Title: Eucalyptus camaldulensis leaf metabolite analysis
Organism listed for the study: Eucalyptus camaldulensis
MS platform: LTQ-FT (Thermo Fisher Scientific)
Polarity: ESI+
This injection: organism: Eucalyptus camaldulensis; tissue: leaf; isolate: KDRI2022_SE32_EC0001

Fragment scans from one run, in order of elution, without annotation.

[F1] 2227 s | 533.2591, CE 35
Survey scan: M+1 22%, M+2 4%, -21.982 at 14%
313.1791,1
317.1531,2
335.2288,4
401.3312,4
445.2233,100
446.3522,1

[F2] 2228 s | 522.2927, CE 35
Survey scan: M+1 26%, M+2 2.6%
311.2632,26
338.0548,8
353.2719,9
354.2973,10
368.1193,7
369.1967,24
370.1700,19
451.0283,17
468.5704,11
469.1751,19
486.3246,30
487.0071,100
494.3026,8
504.2078,50

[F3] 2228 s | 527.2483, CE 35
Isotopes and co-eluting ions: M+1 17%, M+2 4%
309.2654,2
351.1720,23
367.1915,1
369.1880,34
447.3317,2
463.2801,4
465.2504,100
481.2664,66
491.2144,4
509.2866,79

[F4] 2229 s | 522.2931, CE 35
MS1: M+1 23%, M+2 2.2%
149.1559,8
167.1396,4
293.1843,7
311.2097,21
353.0984,6
354.2684,8
369.1350,7
370.1844,21
451.2672,7
468.4875,6
469.1786,26
486.9686,100
494.4028,4
504.2875,11

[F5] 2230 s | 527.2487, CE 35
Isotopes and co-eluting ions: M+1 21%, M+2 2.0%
309.1905,1
351.2280,23
367.1757,1
369.1927,37
447.3460,3
463.2684,3
465.2682,100
481.2667,67
491.2387,5
509.2447,80

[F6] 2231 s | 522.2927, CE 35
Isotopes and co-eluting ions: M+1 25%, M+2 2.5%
149.0993,3
167.1350,5
275.2348,3
311.2362,37
354.2625,3
369.0370,3
370.3370,6
451.2567,11
468.9382,30
486.3107,20
487.0723,100
494.2075,3
504.1714,10
505.0089,2

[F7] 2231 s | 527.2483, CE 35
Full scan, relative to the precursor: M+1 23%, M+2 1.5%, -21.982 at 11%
309.2387,1
351.2783,23
367.2276,1
369.2758,36
447.2526,3
463.3752,3
465.2985,100
481.2753,66
491.3146,5
509.2978,77

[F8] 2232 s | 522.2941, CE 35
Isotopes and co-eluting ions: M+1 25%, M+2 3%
149.1582,5
167.1927,7
275.1213,4
293.1190,5
311.1536,33
320.8973,3
368.2767,5
369.0989,6
370.2405,8
451.2206,10
469.0305,26
486.2290,18
487.0560,100
504.2397,8

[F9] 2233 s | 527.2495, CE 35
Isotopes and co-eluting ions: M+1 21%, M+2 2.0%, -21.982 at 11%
309.2124,2
351.1755,26
367.2037,1
369.2047,35
447.2551,2
463.3095,3
465.3000,100
481.2537,69
491.3398,5
509.2428,76

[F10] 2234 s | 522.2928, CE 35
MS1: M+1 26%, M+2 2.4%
293.2148,5
310.9644,31
354.2801,8
360.2780,5
367.1565,9
368.2443,11
369.2185,13
370.2605,38
451.3064,9
468.9354,29
486.9515,100
494.3779,13
504.1852,23
504.9648,5

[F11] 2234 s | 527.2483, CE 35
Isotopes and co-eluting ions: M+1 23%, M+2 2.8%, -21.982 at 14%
309.2462,1
351.1645,22
367.2921,1
369.1663,38
447.2318,3
463.3120,3
465.2744,100
481.3655,71
491.3472,5
509.2308,82

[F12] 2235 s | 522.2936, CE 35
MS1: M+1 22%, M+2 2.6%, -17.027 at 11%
167.1491,6
311.1489,39
321.0009,5
354.2663,8
361.2389,5
367.2618,13
368.2158,14
369.1991,21
370.1899,33
469.0560,29
486.4230,29
487.1293,100
494.2793,6
504.1149,83

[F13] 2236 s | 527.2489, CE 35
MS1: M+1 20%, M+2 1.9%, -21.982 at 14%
309.1572,2
347.3101,2
351.1921,24
367.1584,2
369.1767,37
447.3619,3
463.2957,3
465.2658,100
481.3788,72
491.2200,5
509.2186,78

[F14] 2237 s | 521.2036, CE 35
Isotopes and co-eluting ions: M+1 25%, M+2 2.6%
193.1648,4
235.1473,1
353.3109,2
367.1701,18
369.1909,18
485.1926,3
493.2254,1
503.1254,100

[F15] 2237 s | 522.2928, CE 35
167.0322,1
193.0856,2
194.1443,1
311.1288,6
367.1943,2
368.1590,4
369.1574,2
370.2184,4
469.2347,2
486.4257,5
487.1376,9
504.0616,100

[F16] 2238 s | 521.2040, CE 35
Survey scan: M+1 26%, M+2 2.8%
193.1420,3
311.0363,1
367.1245,5
369.3029,4
503.0414,100

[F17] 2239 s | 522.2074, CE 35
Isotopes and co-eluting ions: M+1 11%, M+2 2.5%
193.1451,2
194.0643,1
310.9189,2
312.1100,1
367.1605,5
368.1351,3
369.2340,4
370.1959,3
486.0184,2
486.9794,2
504.0667,100

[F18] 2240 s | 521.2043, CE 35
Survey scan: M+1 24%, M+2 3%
193.1329,2
311.0583,1
367.2788,2
369.2385,2
503.1072,100

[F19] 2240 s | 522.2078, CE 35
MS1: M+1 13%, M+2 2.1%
193.0217,2
312.2354,1
367.1739,3
368.2063,1
369.2842,2
370.2061,1
486.1274,1
504.1054,100

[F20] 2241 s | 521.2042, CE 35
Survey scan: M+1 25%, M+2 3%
193.0765,3
311.1312,1
367.2141,1
369.2040,1
503.0710,100

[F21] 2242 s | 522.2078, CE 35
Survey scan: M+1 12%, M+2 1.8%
193.1141,2
194.1784,1
367.1009,3
368.2419,1
369.1492,2
486.3046,1
504.0583,100

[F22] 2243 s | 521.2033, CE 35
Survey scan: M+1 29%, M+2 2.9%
193.1330,3
311.1418,1
367.2128,2
369.2653,2
503.0903,100

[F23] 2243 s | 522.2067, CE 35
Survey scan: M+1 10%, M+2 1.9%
193.1487,2
194.0882,2
367.2307,3
368.1901,2
369.2054,3
370.2848,3
486.1339,2
504.0460,100

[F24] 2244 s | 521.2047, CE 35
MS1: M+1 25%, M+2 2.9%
193.0808,2
311.0757,2
367.1597,1
369.2946,3
503.0439,100

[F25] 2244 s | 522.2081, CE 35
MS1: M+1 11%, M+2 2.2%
194.1375,1
255.0531,1
278.2361,1
367.1077,1
368.2039,2
369.1952,2
370.2717,4
504.0627,100

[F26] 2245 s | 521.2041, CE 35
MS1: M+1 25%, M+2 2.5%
193.0987,2
311.1307,2
367.2516,5
369.1902,10
437.3149,2
503.0302,100

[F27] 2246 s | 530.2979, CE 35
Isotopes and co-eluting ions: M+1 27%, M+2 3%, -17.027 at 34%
167.1698,8
293.0529,7
311.0715,70
328.9340,100
346.8347,35
458.9858,6
476.3254,4
476.9588,17
494.0639,8
494.9899,25
500.4609,6
511.5276,4
512.2100,11
512.9075,40

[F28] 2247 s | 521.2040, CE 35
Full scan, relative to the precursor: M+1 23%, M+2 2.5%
309.3248,2
323.4031,1
341.1688,1
367.1174,29
369.2404,100
437.3171,13
489.3599,1
503.1301,53
512.6801,1

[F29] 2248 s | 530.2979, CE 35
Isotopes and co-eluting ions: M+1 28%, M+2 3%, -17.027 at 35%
167.1429,10
293.2155,5
311.0200,63
328.9240,100
346.4203,13
347.0978,31
369.3603,8
399.3033,4
476.2261,7
477.1056,14
494.3809,12
495.0230,17
500.4166,8
512.6058,52

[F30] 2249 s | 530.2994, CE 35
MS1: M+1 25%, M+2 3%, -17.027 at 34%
293.1096,10
310.9908,68
329.0395,100
346.8483,45
367.2558,20
368.2762,10
369.3000,50
476.2899,10
477.0845,10
494.5395,19
495.1841,13
500.3551,15
512.2276,19
512.9254,40
